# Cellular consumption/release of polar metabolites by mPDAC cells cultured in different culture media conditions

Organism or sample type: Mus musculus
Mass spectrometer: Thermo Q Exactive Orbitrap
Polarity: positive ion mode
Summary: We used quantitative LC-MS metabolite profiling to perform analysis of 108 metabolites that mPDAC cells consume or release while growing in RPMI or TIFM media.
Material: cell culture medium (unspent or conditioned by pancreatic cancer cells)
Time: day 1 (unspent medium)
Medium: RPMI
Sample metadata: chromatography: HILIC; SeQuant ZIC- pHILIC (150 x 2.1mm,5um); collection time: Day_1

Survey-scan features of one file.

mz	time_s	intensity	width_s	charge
314.147	607	1.0e5	12	-
186.107	608	3.5e5	13	-
177.025	608	3.4e5	14	-
91.058	608	2.6e5	12	-
178.123	608	2.3e5	8	-
164.067	609	2.0e5	8	-
128.954	609	2.0e5	7	-
433.242	609	1.4e5	8	-
160.181	609	1.1e5	17	-
152.071	609	6.4e4	11	-
156.114	610	5.3e5	34	-
90.074	610	3.3e5	10	-
168.097	610	2.2e5	12	-
342.140	610	1.7e5	14	-
244.191	610	1.4e5	37	-
299.115	610	1.3e5	10	-
131.092	610	1.2e5	13	-
181.090	610	1.1e5	13	-
307.027	610	9.9e4	12	-
188.129	610	9.6e4	17	-
294.119	610	6.5e4	11	-
212.140	612	3.0e5	99	-
248.135	612	2.6e5	15	-
107.081	612	2.4e5	11	-
274.275	612	2.2e5	281	-
201.124	612	1.8e5	6	-
340.863	612	8.5e4	11	-
260.954	612	8.5e4	8	-
115.958	612	7.8e4	12	-
227.125	613	5.0e5	20	-
203.053	613	5.0e5	13	-
286.153	613	2.4e5	8	-
365.106	613	1.7e5	18	-
147.088	613	1.6e5	7	-
553.950	613	1.6e5	7	-
108.056	613	1.4e5	5	-
187.108	613	1.2e5	63	-
168.066	613	1.0e5	10	-
130.046	614	5.3e5	7	-
244.080	614	2.7e5	13	-
191.041	614	2.3e5	17	-
110.072	614	2.3e5	27	-
175.119	614	1.7e5	13	-
210.098	614	1.6e5	8	-
204.112	615	1.5e5	11	-
156.070	615	1.4e5	11	-
130.072	615	1.2e5	8	-
247.140	615	1.2e5	14	-
318.124	616	4.7e5	12	-
210.138	616	3.4e5	12	-
261.122	616	3.0e5	11	-
209.135	616	1.9e5	13	-
143.082	616	1.5e5	26	-
152.102	616	1.5e5	17	-
149.024	616	9.2e4	8	-
464.026	616	8.1e4	10	-
198.113	616	8.0e4	6	-
74.251	616	6.3e4	6	-
150.014	617	2.0e5	13	-
243.062	617	1.4e5	9	-
250.052	617	1.4e5	13	-
238.200	617	8.7e4	7	-
175.072	617	8.5e4	11	-
84.064	617	5.8e4	10	-
432.239	619	4.7e5	89	-
78.044	619	2.0e5	6	-
246.243	619	1.3e5	12	-
111.065	619	9.9e4	9	-
131.163	619	8.5e4	15	-
312.401	619	7.2e4	7	-
221.081	620	3.8e5	12	-
292.153	620	3.3e5	12	-
117.066	620	2.8e5	9	-
77.043	620	2.6e5	8	-
255.187	620	1.7e5	18	-
317.146	620	1.4e5	23	-
213.094	620	1.4e5	6	-
314.135	620	1.0e5	6	-
259.191	620	7.2e4	13	-
80.050	621	1.7e5	11	-
238.135	621	1.5e5	6	-
173.093	621	1.3e5	15	-
147.100	621	1.0e5	6	-
229.200	621	9.1e4	17	-
81.562	621	6.8e4	13	-
98.841	621	6.8e4	7	-
72.399	621	6.7e4	15	-
638.311	622	2.4e5	17	-
282.169	622	2.3e5	11	-
215.095	622	1.6e5	19	-
242.078	622	1.6e5	8	-
335.131	622	1.6e5	9	-
158.097	622	1.3e5	9	-
94.785	622	8.8e4	31	-
98.802	622	7.8e4	12	-
159.575	623	3.3e5	19	-
424.154	623	2.9e5	6	-
214.100	623	2.7e5	15	-
370.276	623	2.1e5	12	-
553.990	623	1.8e5	9	-
159.634	623	1.6e5	18	-
138.044	623	1.4e5	17	-
250.887	623	1.3e5	21	-
464.253	623	1.3e5	9	-
301.949	623	1.3e5	20	-
341.019	623	1.2e5	7	-
356.372	623	1.2e5	28	-
662.522	623	1.2e5	7	-
115.994	623	1.1e5	9	-
433.242	623	1.0e5	47	-
159.453	623	9.8e4	13	-
85.204	623	9.3e4	8	-
98.831	623	9.2e4	9	-
87.603	623	8.3e4	11	-
153.086	625	6.2e5	12	-
175.060	625	4.4e5	12	-
153.066	625	3.0e5	14	-
153.092	625	2.5e5	14	-
191.111	625	2.4e5	69	-
149.058	625	2.1e5	11	-
146.713	625	1.3e5	7	-
98.072	625	1.1e5	62	-
98.825	625	1.0e5	13	-
85.048	625	1.0e5	11	-
74.238	625	1.0e5	6	-
343.097	625	9.7e4	11	-
212.150	625	9.5e4	8	-
86.032	625	9.2e4	18	-
96.144	625	9.2e4	13	-
74.222	625	7.9e4	9	-
123.886	625	7.7e4	9	-
102.889	625	7.7e4	12	-
184.128	626	3.9e5	12	-
349.112	626	3.0e5	11	-
154.082	626	3.0e5	12	-
231.055	626	1.8e5	12	-
184.074	626	1.8e5	8	-
523.459	626	1.7e5	12	-
213.124	626	1.7e5	14	-
662.500	626	1.6e5	17	-
134.082	626	1.4e5	40	-
753.785	626	1.4e5	20	-
865.299	626	1.4e5	11	-
138.114	626	1.4e5	7	-
159.518	626	1.4e5	19	-
167.101	626	1.3e5	8	-
341.048	626	1.3e5	12	-
168.776	626	1.3e5	24	-
159.583	626	1.3e5	17	-
301.953	626	1.1e5	27	-
227.562	626	1.1e5	17	-
237.908	626	1.0e5	23	-
81.207	626	1.0e5	13	-
138.048	626	9.8e4	18	-
102.055	627	4.5e5	13	-
129.066	627	3.3e5	9	-
192.025	627	2.7e5	11	-
158.154	627	2.5e5	94	-
136.051	627	2.3e5	12	-
359.149	627	2.0e5	7	-
163.108	627	2.0e5	12	-
74.079	627	1.9e5	14	-
254.115	627	1.9e5	11	-
131.034	627	1.9e5	6	-
865.322	627	1.8e5	14	-
213.094	627	1.5e5	8	-
112.087	627	1.4e5	18	-
366.077	627	1.4e5	8	-
177.078	627	1.4e5	11	-
286.201	627	1.3e5	6	-
285.120	627	1.3e5	21	-
175.091	627	1.3e5	14	-
384.581	627	1.2e5	9	-
395.815	627	1.2e5	27	-
469.813	627	1.2e5	26	-
312.404	627	1.1e5	13	-
225.124	627	9.2e4	26	-
115.981	627	9.0e4	12	-
109.254	627	8.8e4	12	-
108.151	627	8.7e4	23	-
89.079	627	8.5e4	11	-
97.534	627	7.9e4	11	-
73.611	627	7.2e4	11	-
138.039	627	7.2e4	18	-
98.811	627	7.0e4	9	-
164.093	628	5.7e5	37	-
183.121	628	5.6e5	13	-
291.119	628	5.5e5	14	-
106.087	628	4.1e5	70	-
151.071	628	3.5e5	12	-
194.104	628	3.1e5	12	-
159.077	628	3.0e5	12	-
199.108	628	2.6e5	32	-
315.159	628	2.5e5	13	-
371.094	628	2.4e5	12	-
203.103	628	2.1e5	11	-
391.285	628	1.8e5	52	-
166.094	628	1.5e5	12	-
126.055	628	1.5e5	30	-
174.076	628	1.3e5	13	-
